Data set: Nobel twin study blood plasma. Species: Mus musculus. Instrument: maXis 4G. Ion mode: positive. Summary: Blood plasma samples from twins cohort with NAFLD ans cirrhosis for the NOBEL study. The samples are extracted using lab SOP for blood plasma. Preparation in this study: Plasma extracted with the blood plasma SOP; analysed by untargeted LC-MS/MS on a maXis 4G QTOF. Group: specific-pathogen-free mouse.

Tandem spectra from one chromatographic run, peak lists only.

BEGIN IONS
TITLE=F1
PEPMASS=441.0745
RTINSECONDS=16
263.010 19
261.012 63
225.035 7
203.053 8
82.946 33
80.949 100
END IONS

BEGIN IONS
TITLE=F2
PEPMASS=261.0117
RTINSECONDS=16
244.121 9
242.161 6
229.023 6
216.933 5
216.128 13
203.052 66
200.104 6
198.975 5
147.109 5
127.041 6
115.059 6
98.960 5
82.947 23
80.949 100
END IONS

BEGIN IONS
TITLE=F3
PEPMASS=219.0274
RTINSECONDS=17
219.029 100
209.047 8
201.143 8
200.048 15
191.040 18
182.036 9
170.995 7
157.869 6
155.039 13
147.121 8
141.089 12
137.025 8
132.978 7
84.046 8
END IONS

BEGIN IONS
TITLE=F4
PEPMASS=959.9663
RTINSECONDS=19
959.957 100
957.991 49
807.896 14
657.025 25
503.909 17
480.823 14
477.029 17
452.806 15
384.122 14
383.119 35
321.951 18
219.026 30
205.054 17
203.057 55
END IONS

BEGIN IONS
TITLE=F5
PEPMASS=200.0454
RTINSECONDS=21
191.026 13
170.034 11
164.035 68
158.997 12
155.030 55
150.037 13
146.997 22
146.031 16
141.033 30
137.030 29
132.027 23
128.989 26
128.023 100
119.019 23
END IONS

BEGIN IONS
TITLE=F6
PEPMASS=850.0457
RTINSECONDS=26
850.048 16
809.998 4
809.016 10
807.999 100
543.966 5
451.952 5
299.929 5
203.053 5
END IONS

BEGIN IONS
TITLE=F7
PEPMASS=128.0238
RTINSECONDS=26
118.948 87
111.048 68
110.976 84
101.072 89
100.993 89
99.040 55
97.031 58
83.051 100
81.068 74
END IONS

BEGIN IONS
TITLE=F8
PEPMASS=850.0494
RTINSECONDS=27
850.046 28
809.006 21
807.999 100
675.991 10
514.040 6
431.944 7
383.959 6
340.891 6
299.923 8
248.914 8
236.960 9
228.908 8
212.934 6
210.964 8
END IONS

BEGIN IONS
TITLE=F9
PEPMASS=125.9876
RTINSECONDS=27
120.981 6
102.970 15
102.945 5
97.033 6
84.961 100
END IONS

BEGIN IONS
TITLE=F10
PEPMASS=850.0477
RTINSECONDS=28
850.035 11
809.006 21
808.001 100
807.914 5
675.980 8
562.420 5
520.542 5
340.921 5
319.936 5
312.963 5
289.944 5
248.919 8
245.939 5
227.924 8
END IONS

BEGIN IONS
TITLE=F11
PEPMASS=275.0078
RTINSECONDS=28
275.009 47
257.251 11
235.963 16
228.950 11
211.013 23
193.003 55
176.985 11
174.993 100
158.986 10
157.987 10
156.982 45
141.071 11
123.049 12
110.982 13
END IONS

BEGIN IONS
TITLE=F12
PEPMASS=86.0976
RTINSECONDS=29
86.099 100
86.059 23
84.959 19
END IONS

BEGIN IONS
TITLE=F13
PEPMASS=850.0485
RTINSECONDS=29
850.054 11
810.005 7
809.001 17
807.996 100
675.982 5
561.969 7
543.952 5
342.946 4
319.933 6
299.923 5
245.940 6
238.955 6
203.056 8
159.030 6
END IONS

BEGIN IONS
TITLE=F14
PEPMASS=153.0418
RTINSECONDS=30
153.042 100
150.999 2
139.024 2
137.045 2
136.101 2
136.013 10
135.064 2
134.989 2
129.035 2
128.046 3
112.005 2
110.034 10
109.967 4
106.993 2
END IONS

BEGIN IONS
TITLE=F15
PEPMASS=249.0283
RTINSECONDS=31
249.031 75
211.015 25
193.004 63
190.978 15
174.991 100
167.953 17
156.983 83
138.972 19
132.104 59
131.002 34
129.970 20
110.980 17
86.102 15
85.030 32
END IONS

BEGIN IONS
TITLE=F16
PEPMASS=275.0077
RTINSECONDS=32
275.008 23
257.202 15
256.992 18
235.965 13
232.979 17
230.977 15
211.018 23
193.001 73
174.993 100
156.980 76
138.973 19
132.104 27
130.054 16
88.047 13
END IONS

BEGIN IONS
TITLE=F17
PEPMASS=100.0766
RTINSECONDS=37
100.077 100
77.000 6
END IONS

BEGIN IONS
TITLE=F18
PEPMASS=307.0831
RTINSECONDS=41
305.240 19
299.071 14
244.053 19
243.043 25
231.043 22
179.049 14
177.032 25
162.024 21
146.979 15
131.047 23
130.053 100
127.041 13
84.045 42
76.039 27
END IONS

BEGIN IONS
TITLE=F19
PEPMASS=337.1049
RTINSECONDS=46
337.103 100
335.178 13
311.937 14
300.985 14
278.993 14
265.902 12
249.024 13
231.905 16
229.962 11
213.978 14
205.893 12
195.015 15
177.005 12
76.039 11
END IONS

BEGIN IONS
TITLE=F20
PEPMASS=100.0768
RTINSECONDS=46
100.077 100
97.030 8
88.025 7
83.087 6
80.979 5
END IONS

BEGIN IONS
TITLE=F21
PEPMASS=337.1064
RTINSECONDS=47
337.103 100
333.159 13
307.095 17
262.999 14
244.955 13
230.891 18
224.971 12
222.014 12
169.041 12
160.074 17
136.937 17
131.014 13
122.989 12
101.100 13
END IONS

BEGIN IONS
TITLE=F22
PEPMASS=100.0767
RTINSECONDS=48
100.077 100
84.052 8
END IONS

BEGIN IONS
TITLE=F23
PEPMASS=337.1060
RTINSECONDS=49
337.107 100
334.906 8
332.863 11
291.023 8
246.955 9
214.060 10
212.944 8
203.894 8
193.001 9
192.887 8
149.132 11
103.055 9
100.955 8
81.074 8
END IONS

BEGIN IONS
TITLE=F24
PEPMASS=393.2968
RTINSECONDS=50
393.295 100
375.092 15
348.070 13
307.882 10
305.288 9
297.975 10
294.004 15
258.885 15
232.917 11
225.869 9
207.039 15
149.022 9
137.048 12
90.064 12
END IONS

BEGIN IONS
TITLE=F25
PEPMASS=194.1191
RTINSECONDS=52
194.120 38
174.993 23
171.965 23
171.065 18
165.994 18
164.985 70
149.010 21
148.991 21
136.061 85
130.966 27
128.988 47
128.951 17
102.971 24
84.961 100
END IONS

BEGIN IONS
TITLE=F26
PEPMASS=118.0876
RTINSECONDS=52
118.087 100
113.963 4
100.932 3
99.046 2
98.103 5
90.948 5
END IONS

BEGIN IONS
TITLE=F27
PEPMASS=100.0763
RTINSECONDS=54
100.077 100
80.975 8
END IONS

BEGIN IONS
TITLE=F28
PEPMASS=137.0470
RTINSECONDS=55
137.047 100
134.943 3
120.942 3
119.038 2
118.944 20
117.937 3
97.009 2
90.948 2
85.947 2
75.954 2
END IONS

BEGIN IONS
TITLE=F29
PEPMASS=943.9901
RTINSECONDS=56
943.992 100
780.612 6
779.719 7
724.227 5
655.852 7
651.707 7
614.710 5
509.908 5
433.085 5
417.906 6
342.913 6
291.066 6
160.077 6
115.039 5
END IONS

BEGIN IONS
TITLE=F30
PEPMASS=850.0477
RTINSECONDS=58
850.042 14
810.019 4
808.996 12
807.999 100
655.966 4
557.729 4
382.935 4
370.004 4
319.936 6
254.972 5
248.917 9
245.935 7
212.916 6
164.960 5
END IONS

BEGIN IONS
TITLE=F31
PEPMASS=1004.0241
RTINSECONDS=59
946.011 9
945.002 29
943.996 100
887.814 12
645.020 10
630.815 9
594.258 11
584.856 9
532.291 11
493.658 9
461.018 11
305.979 9
296.944 9
291.077 11
END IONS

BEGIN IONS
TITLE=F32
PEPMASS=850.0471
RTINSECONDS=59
808.994 15
808.003 100
739.277 5
676.981 5
657.001 6
586.838 5
523.962 6
479.319 5
410.770 4
319.937 5
248.915 6
227.926 6
212.918 4
177.982 5
END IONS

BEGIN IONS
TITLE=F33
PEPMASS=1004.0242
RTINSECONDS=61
945.995 9
944.996 19
943.991 100
712.687 7
684.795 9
580.740 8
519.215 7
475.962 8
466.915 7
389.453 10
376.830 9
291.221 8
84.962 7
83.024 9
END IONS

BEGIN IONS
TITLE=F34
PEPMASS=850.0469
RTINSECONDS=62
850.047 18
808.993 18
808.207 5
808.000 100
675.981 6
471.953 5
451.967 4
410.709 5
357.948 6
342.122 4
339.941 4
319.934 7
223.943 6
185.951 4
END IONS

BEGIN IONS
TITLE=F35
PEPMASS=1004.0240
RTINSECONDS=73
944.996 34
943.993 100
777.651 8
761.907 7
760.238 6
708.850 9
673.375 6
639.273 7
614.871 7
595.885 6
511.511 8
470.947 8
395.894 7
340.958 6
END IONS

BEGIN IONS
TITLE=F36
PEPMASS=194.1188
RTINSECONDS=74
194.117 100
174.995 28
171.960 16
169.960 22
164.987 70
153.953 16
149.958 21
148.992 20
148.975 15
135.051 27
130.968 31
116.964 17
105.967 19
84.961 46
END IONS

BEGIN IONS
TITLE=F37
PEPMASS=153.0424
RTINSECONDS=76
153.042 69
149.013 35
136.016 100
135.942 17
127.964 16
126.004 16
118.946 15
117.000 21
115.955 19
110.036 18
108.040 23
99.937 19
99.006 25
78.932 15
END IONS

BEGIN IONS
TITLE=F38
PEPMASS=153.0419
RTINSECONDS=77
153.043 100
136.016 49
135.986 23
135.944 16
116.951 16
112.028 17
111.080 21
110.925 12
109.068 18
108.965 13
97.011 11
93.072 16
88.957 14
87.960 7
END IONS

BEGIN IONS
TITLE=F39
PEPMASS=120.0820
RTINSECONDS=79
120.080 100
112.030 6
104.009 4
103.955 2
103.054 7
102.973 9
101.941 2
100.931 5
92.901 3
92.014 4
91.008 4
84.964 14
78.986 4
END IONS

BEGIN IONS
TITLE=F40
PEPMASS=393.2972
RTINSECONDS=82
374.836 65
372.840 83
363.284 52
352.877 65
347.182 60
338.833 60
329.170 65
285.078 69
224.006 73
206.990 83
189.923 100
167.032 69
149.025 54
134.054 60
END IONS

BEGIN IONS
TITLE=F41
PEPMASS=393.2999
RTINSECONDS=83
393.300 100
363.273 14
350.077 14
310.820 11
281.029 11
278.976 12
268.967 13
259.033 11
220.028 14
219.972 12
203.918 15
184.017 12
181.009 20
167.987 12
END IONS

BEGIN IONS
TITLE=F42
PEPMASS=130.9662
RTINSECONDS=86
102.976 9
99.048 4
88.955 5
84.961 100
END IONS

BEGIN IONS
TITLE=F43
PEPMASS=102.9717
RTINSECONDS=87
97.032 14
88.023 16
84.961 100
79.018 7
END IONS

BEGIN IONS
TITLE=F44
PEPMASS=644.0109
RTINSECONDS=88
644.012 100
633.455 3
611.366 2
597.415 3
583.455 3
468.845 3
463.828 3
462.861 4
443.403 3
305.012 3
233.107 3
231.959 3
208.894 3
201.931 4
END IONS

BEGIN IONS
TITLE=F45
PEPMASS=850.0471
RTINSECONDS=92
850.056 25
808.991 35
807.993 100
675.976 8
652.341 10
544.360 8
543.954 9
434.959 8
422.867 9
416.774 7
338.924 8
320.915 14
299.927 12
265.965 7
END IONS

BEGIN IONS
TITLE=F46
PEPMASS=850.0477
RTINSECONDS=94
850.046 17
809.015 16
808.002 100
675.979 10
660.808 6
613.929 4
502.588 4
460.999 5
403.915 4
359.950 4
225.007 6
215.969 4
175.984 4
173.988 5
END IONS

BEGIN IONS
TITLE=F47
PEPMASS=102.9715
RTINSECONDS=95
102.971 11
97.032 15
88.026 18
85.964 15
84.962 100
END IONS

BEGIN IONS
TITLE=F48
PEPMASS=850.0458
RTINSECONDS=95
850.054 24
809.007 18
808.907 5
808.000 100
698.792 5
675.981 4
646.667 5
583.988 5
322.927 6
319.934 6
300.926 5
256.970 5
238.963 5
227.925 6
END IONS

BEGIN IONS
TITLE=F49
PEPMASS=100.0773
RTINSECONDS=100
100.077 100
80.930 8
END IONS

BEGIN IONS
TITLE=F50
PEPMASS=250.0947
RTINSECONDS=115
250.092 68
232.082 7
226.154 6
195.009 4
192.105 6
186.076 8
166.985 5
137.062 15
136.064 100
105.931 5
END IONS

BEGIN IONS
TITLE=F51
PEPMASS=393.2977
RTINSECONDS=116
393.293 100
330.952 11
326.757 8
321.118 8
314.164 11
302.943 8
298.837 8
262.960 14
218.956 9
194.977 9
182.990 9
168.983 9
149.024 8
138.995 12
END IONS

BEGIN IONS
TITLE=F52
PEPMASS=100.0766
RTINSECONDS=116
100.077 100
82.990 13
END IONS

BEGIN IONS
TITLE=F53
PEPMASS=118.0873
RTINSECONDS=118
118.087 100
103.995 5
100.932 8
90.947 3
85.986 4
END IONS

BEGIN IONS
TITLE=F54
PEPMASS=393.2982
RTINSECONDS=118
393.303 100
372.921 11
360.859 12
347.192 11
325.921 18
301.796 13
290.355 13
279.160 13
273.952 13
229.932 15
211.012 11
149.020 14
142.006 12
98.978 15
END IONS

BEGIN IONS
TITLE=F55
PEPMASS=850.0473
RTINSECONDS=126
850.036 30
809.016 14
808.001 100
675.972 8
543.964 8
478.959 9
373.153 7
339.932 8
297.934 8
248.930 11
236.960 10
206.049 9
175.991 11
173.987 8
END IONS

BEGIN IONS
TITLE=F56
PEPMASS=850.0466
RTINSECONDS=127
850.043 6
809.000 21
808.900 7
808.002 100
629.407 5
622.034 6
583.981 8
543.965 6
338.942 5
297.925 9
248.912 7
227.928 6
175.989 6
165.008 7
END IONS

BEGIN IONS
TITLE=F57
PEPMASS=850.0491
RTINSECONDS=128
850.047 35
809.014 25
807.999 100
675.977 19
545.949 6
395.832 9
360.932 5
319.936 12
317.933 9
299.930 11
248.925 7
233.076 6
210.917 11
185.954 11
END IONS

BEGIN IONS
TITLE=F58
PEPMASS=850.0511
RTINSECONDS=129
850.050 20
809.000 39
808.866 5
808.002 100
675.978 7
650.766 5
563.976 5
319.935 5
299.926 6
289.946 5
245.938 5
236.958 5
227.932 8
146.021 5
END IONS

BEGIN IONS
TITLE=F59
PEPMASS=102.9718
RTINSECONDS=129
102.971 9
97.029 11
84.960 100
END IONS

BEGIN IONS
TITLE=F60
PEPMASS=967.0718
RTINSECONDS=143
922.010 100
805.831 15
789.110 12
784.694 15
641.191 16
548.821 12
524.882 20
437.911 16
433.936 17
404.493 18
340.758 15
309.883 15
149.063 17
123.049 15
END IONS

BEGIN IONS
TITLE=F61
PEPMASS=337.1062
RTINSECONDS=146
337.110 100
331.219 16
291.880 18
290.896 10
290.870 10
259.840 10
229.882 10
221.880 12
218.929 9
214.968 9
201.886 12
180.909 10
127.887 10
121.030 13
END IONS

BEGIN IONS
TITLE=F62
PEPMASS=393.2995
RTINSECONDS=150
393.294 100
375.976 14
326.935 15
308.156 16
290.086 16
285.952 14
284.965 15
252.973 12
249.007 12
248.002 24
177.918 13
176.023 17
136.932 14
128.996 16
END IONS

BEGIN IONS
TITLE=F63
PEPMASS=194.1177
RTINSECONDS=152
194.120 100
169.960 37
164.983 61
152.950 31
149.022 18
146.996 21
146.945 19
135.047 60
131.051 18
130.972 21
128.944 24
118.946 22
109.962 40
84.961 67
END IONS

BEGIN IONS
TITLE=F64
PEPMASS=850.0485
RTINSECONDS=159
809.001 11
808.954 7
808.007 100
705.948 7
563.975 10
543.955 7
523.955 8
324.931 7
319.926 9
244.930 7
237.941 8
227.928 23
174.001 8
80.946 9
END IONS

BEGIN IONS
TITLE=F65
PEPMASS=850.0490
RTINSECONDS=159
850.055 19
810.014 5
809.007 8
808.000 100
675.982 5
623.324 5
562.791 6
462.000 4
431.963 4
319.932 6
236.960 5
227.928 6
END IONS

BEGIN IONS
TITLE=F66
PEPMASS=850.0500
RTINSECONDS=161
850.040 22
810.003 15
808.996 9
808.001 100
705.556 5
655.972 5
635.978 5
615.253 6
532.088 4
458.273 6
451.960 7
248.920 6
245.936 9
173.957 5
END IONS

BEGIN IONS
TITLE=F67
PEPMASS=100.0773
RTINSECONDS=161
100.076 100
80.975 20
END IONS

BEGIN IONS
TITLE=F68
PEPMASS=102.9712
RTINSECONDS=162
102.969 20
88.025 21
84.961 100
79.023 7
END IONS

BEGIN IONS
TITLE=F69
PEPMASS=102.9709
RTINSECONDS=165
100.031 10
99.029 17
98.036 15
97.029 47
90.020 17
88.115 13
88.024 100
84.960 56
79.017 39
END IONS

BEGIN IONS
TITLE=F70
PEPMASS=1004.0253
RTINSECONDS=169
944.990 25
944.000 100
817.650 6
789.985 6
785.115 7
776.761 7
762.651 11
651.697 7
565.790 6
562.907 6
369.737 6
349.846 8
345.907 7
80.945 6
END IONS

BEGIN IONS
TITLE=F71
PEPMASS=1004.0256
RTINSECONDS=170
946.011 21
945.036 21
944.982 11
943.993 100
803.834 10
699.686 16
694.615 11
635.192 16
564.554 12
527.030 11
469.854 11
462.781 10
364.446 14
144.993 10
END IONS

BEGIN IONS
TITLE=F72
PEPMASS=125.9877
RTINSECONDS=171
119.002 5
112.968 6
112.030 6
109.030 8
106.023 5
93.021 7
90.904 5
85.963 5
84.961 100
END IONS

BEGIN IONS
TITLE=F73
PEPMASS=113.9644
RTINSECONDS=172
113.967 100
110.978 17
100.942 20
98.061 11
97.063 13
96.997 8
96.047 13
93.020 18
90.950 17
88.078 14
85.069 12
END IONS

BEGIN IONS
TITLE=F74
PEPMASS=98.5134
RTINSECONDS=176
97.010 12
96.011 100
88.023 13
87.006 58
78.000 15
END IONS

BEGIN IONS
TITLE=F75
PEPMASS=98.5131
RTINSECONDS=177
97.011 12
96.010 100
90.948 14
88.027 20
88.007 11
87.005 26
86.011 19
82.998 14
77.998 18
END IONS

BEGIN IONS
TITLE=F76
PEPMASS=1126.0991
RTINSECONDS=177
944.006 11
938.032 10
923.007 11
922.009 48
902.810 10
875.223 11
622.023 23
590.249 20
274.998 10
206.100 35
205.099 100
188.071 62
146.060 21
115.039 15
END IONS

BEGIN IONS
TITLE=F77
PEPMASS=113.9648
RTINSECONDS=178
113.963 100
100.943 2
97.029 7
95.049 2
91.025 8
90.949 19
89.952 8
89.003 6
82.993 9
76.010 8
END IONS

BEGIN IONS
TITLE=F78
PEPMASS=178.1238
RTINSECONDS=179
178.124 100
169.976 5
158.960 12
157.014 5
156.981 6
155.041 5
150.015 12
146.931 6
139.075 6
135.945 5
128.951 19
119.050 25
108.088 5
89.062 7
END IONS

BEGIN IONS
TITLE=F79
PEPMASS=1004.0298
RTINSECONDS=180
945.006 34
943.990 100
897.513 14
841.964 21
702.795 11
684.845 11
679.999 13
643.028 11
622.024 11
483.944 11
455.455 15
433.008 12
402.412 10
225.076 11
END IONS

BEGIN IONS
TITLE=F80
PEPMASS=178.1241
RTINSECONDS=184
178.123 100
169.034 11
167.021 20
165.006 8
155.033 8
150.015 8
149.956 7
149.013 20
144.983 7
141.970 9
131.003 24
125.019 16
119.050 9
77.006 12
END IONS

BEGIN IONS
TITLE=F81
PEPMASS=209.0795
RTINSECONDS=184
209.078 100
205.039 15
203.985 17
203.004 13
184.989 17
179.957 13
179.025 15
173.036 11
168.934 12
166.976 18
143.995 20
131.003 12
106.957 11
84.961 24
END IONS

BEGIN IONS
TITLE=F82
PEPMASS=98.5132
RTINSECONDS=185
97.010 12
96.010 76
87.007 100
82.998 11
78.001 13
END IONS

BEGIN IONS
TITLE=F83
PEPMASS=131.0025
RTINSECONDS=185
131.004 39
113.966 65
113.064 58
99.014 32
98.975 29
98.006 23
96.010 33
89.024 26
88.939 24
88.018 34
87.003 100
84.959 25
81.011 41
77.999 49
END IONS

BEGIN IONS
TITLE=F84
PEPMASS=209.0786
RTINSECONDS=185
209.082 100
192.942 12
192.099 27
186.992 9
184.988 11
178.912 9
171.010 11
166.986 15
149.061 15
131.927 9
131.003 23
124.976 11
109.103 9
79.056 11
END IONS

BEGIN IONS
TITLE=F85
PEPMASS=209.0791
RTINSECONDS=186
209.078 100
190.962 10
183.021 13
166.922 9
164.003 11
162.977 15
151.041 13
149.131 10
149.059 9
143.997 11
140.972 9
136.942 13
112.989 9
84.961 35
END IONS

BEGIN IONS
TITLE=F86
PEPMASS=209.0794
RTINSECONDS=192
209.079 100
205.030 8
198.001 10
191.069 12
168.982 10
167.066 10
160.074 8
158.972 7
150.934 7
131.001 20
124.968 4
85.970 16
END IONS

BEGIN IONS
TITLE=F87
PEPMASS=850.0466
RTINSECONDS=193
809.004 47
807.997 100
733.431 10
675.977 12
667.845 10
661.521 12
644.021 11
622.038 10
502.610 11
471.975 13
404.927 11
337.959 10
247.932 16
228.906 15
END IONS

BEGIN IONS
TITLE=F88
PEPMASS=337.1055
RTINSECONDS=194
337.104 100
322.921 17
317.022 15
315.146 19
307.937 24
306.910 17
264.968 23
260.047 21
234.993 17
231.028 19
223.908 19
200.010 17
181.088 35
137.134 20
END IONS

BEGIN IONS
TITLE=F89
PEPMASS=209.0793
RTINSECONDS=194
209.079 100
202.996 5
198.946 5
191.050 10
186.990 5
184.989 8
168.947 6
166.987 5
158.010 7
144.001 5
139.000 6
137.023 6
131.002 10
121.066 5
END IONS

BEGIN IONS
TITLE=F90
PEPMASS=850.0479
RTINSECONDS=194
850.043 7
809.002 23
808.001 100
759.757 7
699.880 8
675.969 7
497.493 7
405.038 6
319.936 8
302.854 7
299.926 12
246.922 16
236.958 8
229.922 7
END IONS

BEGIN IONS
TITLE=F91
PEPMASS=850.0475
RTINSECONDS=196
850.054 27
810.000 6
808.999 6
807.995 100
675.997 10
674.816 8
659.918 7
576.851 8
543.957 10
505.845 7
236.958 9
232.921 8
175.989 11
154.998 6
END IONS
